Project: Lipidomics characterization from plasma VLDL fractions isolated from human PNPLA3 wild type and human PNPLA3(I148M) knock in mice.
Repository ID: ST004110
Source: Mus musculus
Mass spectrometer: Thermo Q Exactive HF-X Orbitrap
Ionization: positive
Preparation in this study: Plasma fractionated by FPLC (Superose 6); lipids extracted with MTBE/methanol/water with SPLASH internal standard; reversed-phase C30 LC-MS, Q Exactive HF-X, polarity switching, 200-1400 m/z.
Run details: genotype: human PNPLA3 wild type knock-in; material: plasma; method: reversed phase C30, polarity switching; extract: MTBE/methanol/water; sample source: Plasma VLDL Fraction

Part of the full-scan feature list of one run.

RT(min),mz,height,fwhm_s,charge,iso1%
19.88,443.3345,3.3e5,257,-,-
19.88,680.5789,3.1e5,132,-,-
19.88,689.6435,1.7e5,118,-,-
19.88,381.3404,1.6e5,53,-,-
19.88,272.1856,1.5e5,18,-,-
19.88,251.1254,1.4e5,9,-,-
19.90,939.7764,2.6e5,8,1,59
19.90,232.1545,2.5e5,41,-,-
19.90,483.2720,1.6e5,40,-,-
19.90,311.1447,1.5e5,80,-,-
19.90,562.5757,1.5e5,20,-,-
19.90,267.1569,1.3e5,9,-,-
19.90,730.6580,1.2e5,9,-,-
19.91,409.3121,3.4e5,141,-,-
19.91,739.5725,3.2e5,81,1,54
19.91,898.6975,2.8e5,6,-,-
19.91,847.6791,2.1e5,19,-,-
19.91,281.1598,1.6e5,44,-,-
19.91,228.1457,1.5e5,12,-,-
19.91,207.1493,1.5e5,23,-,-
19.91,291.2539,1.3e5,11,-,-
19.93,989.7949,3.9e5,8,1,57
19.93,897.6953,2.8e5,9,-,-
19.93,280.1760,2.4e5,84,-,-
19.93,327.1777,2.0e5,260,-,-
19.93,214.1802,1.7e5,111,-,-
19.93,341.1117,1.7e5,67,-,-
19.93,637.6249,1.6e5,21,-,-
19.93,261.2424,1.4e5,15,-,-
19.93,497.4243,1.4e5,8,-,-
19.93,288.1302,1.2e5,11,-,-
19.93,240.1899,1.2e5,15,-,-
19.94,293.1722,1.7e5,360,-,-
19.94,713.6563,1.7e5,48,-,-
19.94,373.1833,1.6e5,27,-,-
19.94,248.1121,1.4e5,11,-,-
19.94,686.6558,1.1e5,14,-,-
19.96,321.2644,1.8e5,25,-,-
19.96,766.7178,1.8e5,48,-,-
19.96,235.1915,1.4e5,23,-,-
19.96,293.1970,1.3e5,8,-,-
19.96,230.2479,1.2e5,8,-,-
19.97,376.3185,4.7e5,158,-,-
19.97,942.7555,4.3e5,8,1,70
19.97,337.2345,1.9e5,389,-,-
19.97,746.5632,1.6e5,34,-,-
19.97,444.3235,1.5e5,6,-,-
19.97,245.1608,1.4e5,11,-,-
19.99,241.0696,1.6e5,11,-,-
19.99,801.4944,1.5e5,18,-,-
20.00,965.7928,3.8e5,14,1,68
20.00,271.1764,1.6e5,54,-,-
20.00,945.8324,1.6e5,5,-,-
20.00,725.6880,1.4e5,15,-,-
20.03,965.7006,2.9e5,4,1,64
20.03,212.1758,1.5e5,54,-,-
20.03,210.0985,1.4e5,44,-,-
20.03,419.3152,1.4e5,17,-,-
20.03,258.1561,1.2e5,11,-,-
20.05,224.7761,1.6e5,12,-,-
20.05,341.2300,1.4e5,9,-,-
20.06,407.3341,1.2e5,10,-,-
20.07,294.9389,2.2e5,178,-,-
20.07,384.3473,1.8e5,96,-,-
20.07,297.1671,1.8e5,409,-,-
20.07,278.2690,1.5e5,12,-,-
20.09,337.1603,1.5e5,16,-,-
20.09,453.3254,1.5e5,24,-,-
20.09,706.5946,1.2e5,7,-,-
20.09,339.2138,1.1e5,5,-,-
20.10,223.1174,3.2e5,354,-,-
20.10,688.5220,1.5e5,17,-,-
20.10,392.2879,1.4e5,30,-,-
20.12,814.7153,1.6e5,65,-,-
20.12,510.4040,1.5e5,19,-,-
20.12,475.3937,1.5e5,19,-,-
20.12,279.1439,1.4e5,12,-,-
20.12,637.6251,1.4e5,4,-,-
20.12,513.4200,1.3e5,8,-,-
20.12,222.1714,1.3e5,4,-,-
20.13,272.1548,2.7e5,191,-,-
20.13,212.1587,2.5e5,378,-,-
20.13,269.1605,2.1e5,106,-,-
20.13,295.2128,1.8e5,215,-,-
20.13,735.6377,1.6e5,12,-,-
20.13,293.2088,1.5e5,11,-,-
20.13,240.1081,1.5e5,18,-,-
20.13,285.1922,1.1e5,9,-,-
20.15,923.7125,4.3e5,7,1,53
20.15,939.7770,2.5e5,4,1,58
20.15,351.3299,1.9e5,413,-,-
20.15,291.2539,1.7e5,18,-,-
20.15,972.7910,1.7e5,11,-,-
20.15,255.1450,1.6e5,39,-,-
20.15,791.6902,1.2e5,11,-,-
20.16,973.7276,4.1e5,6,1,88
20.16,266.1728,2.3e5,241,-,-
20.16,221.1012,1.9e5,262,-,-
20.16,323.1826,1.6e5,24,-,-
20.16,365.1923,1.5e5,23,-,-
